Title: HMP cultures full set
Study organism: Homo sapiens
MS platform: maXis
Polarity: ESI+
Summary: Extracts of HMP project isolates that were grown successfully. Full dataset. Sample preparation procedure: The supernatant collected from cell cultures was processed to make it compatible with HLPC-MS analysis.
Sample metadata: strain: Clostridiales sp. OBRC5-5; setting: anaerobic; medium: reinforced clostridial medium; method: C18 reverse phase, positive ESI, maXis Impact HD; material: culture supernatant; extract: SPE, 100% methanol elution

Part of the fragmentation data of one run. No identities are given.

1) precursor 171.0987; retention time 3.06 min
m/e,Relative intensity
111.0424,68
113.9771,107
122.0166,72
126.0362,103
143.1200,96
171.0974,999

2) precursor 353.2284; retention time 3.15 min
m/e,Relative intensity
86.0971,89
118.0758,126
181.0384,86
184.9857,63
243.1023,75
247.1164,72
248.9610,83
303.1508,72
317.2266,63
324.0095,75
325.0778,72
332.6510,66
351.2206,63
353.2312,999

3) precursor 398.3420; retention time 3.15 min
m/e,Relative intensity
130.0465,97
157.0922,59
160.9813,59
169.0693,70
171.0955,62
172.1393,89
183.1157,59
204.0356,54
258.1071,67
292.1313,78
354.1585,65
373.0946,57
394.0122,67
398.3376,999

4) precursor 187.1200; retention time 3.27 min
m/e,Relative intensity
113.0417,89
121.0819,79
124.0331,112
126.0979,72
154.9508,85
163.1112,210
164.0776,79
165.1428,102
166.0795,105
170.0763,76
181.1291,99
182.0848,99
184.0807,141
187.1215,999

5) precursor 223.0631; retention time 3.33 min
m/e,Relative intensity
121.0725,110
122.0965,124
137.0691,124
163.0688,105
164.9867,153
182.9813,100
190.9991,110
191.1049,100
196.9761,263
199.0509,105
208.0298,134
209.0084,105
210.1020,153
223.0616,999

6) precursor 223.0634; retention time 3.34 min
m/e,Relative intensity
147.0454,145
177.9356,98
180.0693,103
180.9854,141
182.9585,103
183.0330,117
194.0263,98
198.9633,108
199.9902,127
207.0296,155
209.0060,192
211.0110,192
213.0096,202
223.0626,999

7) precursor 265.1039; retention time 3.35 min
m/e,Relative intensity
110.0475,47
156.0736,104
185.0093,51
192.9685,64
192.9913,40
193.0218,58
197.1298,86
210.8833,84
251.0625,77
265.1039,999

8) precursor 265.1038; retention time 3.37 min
m/e,Relative intensity
95.0077,58
114.9923,45
115.1089,51
171.1081,93
186.0552,67
193.0801,51
206.1208,61
212.0084,93
226.0089,54
241.1059,125
265.1045,999

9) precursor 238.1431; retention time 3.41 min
m/e,Relative intensity
83.0848,34
95.0708,45
97.0109,28
109.0615,50
131.0817,34
136.0750,28
136.1135,132
148.0765,75
152.9709,39
178.1221,652
179.1227,77
197.1348,33
222.0389,31
238.1447,999

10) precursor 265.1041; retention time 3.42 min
m/e,Relative intensity
86.9501,66
146.0130,69
150.9830,69
174.9962,53
221.0604,71
222.0595,69
241.1191,85
242.0984,77
242.1363,98
250.1261,63
258.9203,58
261.1126,74
263.1756,119
265.1029,999

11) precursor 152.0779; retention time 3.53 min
m/e,Relative intensity
101.0252,138
108.0393,175
112.0914,124
114.0371,442
117.0417,226
118.0514,129
125.0343,138
129.0629,999
131.0258,129
137.0255,143
138.0407,175
138.0654,502
142.0632,134
150.0740,272

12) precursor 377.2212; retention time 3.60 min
m/e,Relative intensity
100.9897,78
145.1045,89
159.1188,143
167.0805,103
179.0610,96
192.8638,78
264.0710,96
280.1172,89
289.1077,86
303.1245,150
325.9902,196
331.1226,125
333.1291,114
377.2227,999

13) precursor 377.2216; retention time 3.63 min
m/e,Relative intensity
84.9555,61
100.9885,77
138.0925,64
149.0136,58
167.0853,74
171.9653,58
208.1414,90
209.1249,72
245.1285,82
312.9126,72
357.2826,69
370.1997,74
375.1643,80
377.2220,999

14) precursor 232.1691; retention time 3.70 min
m/e,Relative intensity
86.0575,105
91.0515,119
98.0567,219
119.0825,447
121.0885,90
135.0070,124
176.9349,114
179.0215,152
179.1412,100
232.1699,999

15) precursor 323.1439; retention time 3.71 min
m/e,Relative intensity
118.9145,25
135.0067,27
191.0682,27
193.0529,25
206.9753,30
241.0611,33
251.1247,130
257.9916,25
258.0660,27
276.9154,25
294.9196,27
317.1038,25
319.0685,34
323.1463,999

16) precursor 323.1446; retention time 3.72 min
m/e,Relative intensity
82.0248,39
84.9516,45
120.0786,37
138.9759,46
148.0125,36
209.9959,48
213.9888,37
263.0371,40
263.2349,37
299.0921,39
303.0912,48
303.1216,51
317.1078,49
323.1483,999

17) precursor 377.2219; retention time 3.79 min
m/e,Relative intensity
142.0729,90
149.0089,67
151.0018,74
186.0444,93
196.9944,74
219.0153,64
250.9122,77
263.1645,74
294.0053,74
295.0491,90
331.1235,83
348.0699,64
358.0295,70
377.2188,999

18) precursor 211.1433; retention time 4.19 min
m/e,Relative intensity
86.0938,211
87.0993,66
98.0528,48
114.0920,44
115.9615,58
138.1271,68
154.0724,116
155.1483,68
157.1623,68
166.1151,44
174.9927,60
183.1500,211
184.1488,54
211.1449,999

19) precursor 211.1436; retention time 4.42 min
m/e,Relative intensity
86.0910,112
136.0584,30
138.1257,91
154.0746,68
155.1528,58
167.1487,18
183.1460,26
184.1592,58
193.0397,20
196.0689,39
211.1444,999

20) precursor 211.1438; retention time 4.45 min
m/e,Relative intensity
81.0693,43
86.0937,180
98.0589,101
114.0900,129
127.0837,67
138.1371,39
143.9945,56
152.9536,36
179.0942,47
183.1451,56
185.1487,39
187.0666,64
204.0536,45
211.1445,999

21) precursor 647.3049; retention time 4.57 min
m/e,Relative intensity
98.9821,141
109.0284,125
127.0414,42
140.9960,37
141.0995,44
171.0030,56
173.0182,186
207.0060,272
243.0258,179
281.0417,465
282.0451,139
317.0653,999
318.0672,97
339.0801,37

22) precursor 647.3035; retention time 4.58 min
m/e,Relative intensity
98.9828,114
109.0271,180
145.0420,37
155.0048,38
171.0077,61
173.0233,96
207.0056,196
243.0240,119
245.0422,43
249.1581,37
281.0441,355
299.0602,39
317.0623,999
318.0682,67

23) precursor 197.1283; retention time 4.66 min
m/e,Relative intensity
98.0612,175
114.9658,39
124.1092,119
133.9713,46
141.1337,93
151.9805,56
188.9782,46
193.0001,102
197.1287,999

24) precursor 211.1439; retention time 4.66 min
m/e,Relative intensity
86.0955,171
98.0517,36
109.1050,26
114.0889,23
137.0625,26
154.0726,123
155.0758,32
167.0072,33
169.9703,45
171.1198,44
183.1493,48
188.0256,28
196.0807,54
211.1443,999

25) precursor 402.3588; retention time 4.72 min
m/e,Relative intensity
283.2287,37
283.2644,999
284.2676,179
359.0487,39
402.3606,855

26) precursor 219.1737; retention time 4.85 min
m/e,Relative intensity
116.0586,24
135.0800,107
141.0286,95
153.9316,69
159.0647,34
171.9526,47
177.1218,55
188.1203,36
194.1092,43
203.1424,43
209.1456,24
219.1761,999

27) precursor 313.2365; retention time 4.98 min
m/e,Relative intensity
115.0315,63
130.9861,74
136.9923,71
181.0945,103
192.9999,97
207.9359,77
211.2093,180
219.1780,74
236.1362,88
249.0804,86
263.0758,83
289.1091,197
295.1047,86
313.2390,999

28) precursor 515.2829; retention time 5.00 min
m/e,Relative intensity
123.1204,68
151.0072,101
237.9568,65
241.9379,80
263.1062,71
309.9742,92
363.1286,89
447.2899,139
449.0633,80
455.1103,71
469.2755,208
470.2947,125
472.5492,80
515.2900,999

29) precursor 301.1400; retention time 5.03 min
m/e,Relative intensity
121.0620,163
197.0034,79
197.1265,89
199.0659,84
207.9951,153
211.0568,173
218.8880,94
219.0194,104
222.2235,114
236.8178,94
236.9822,119
299.0871,188
299.3139,84
301.1425,999

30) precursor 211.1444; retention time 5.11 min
m/e,Relative intensity
74.9288,33
86.0952,145
98.0001,45
114.0897,45
123.1074,36
136.0726,35
154.0741,41
155.1548,33
156.1580,29
176.0008,47
183.1649,45
185.0078,40
186.9179,29
211.1446,999
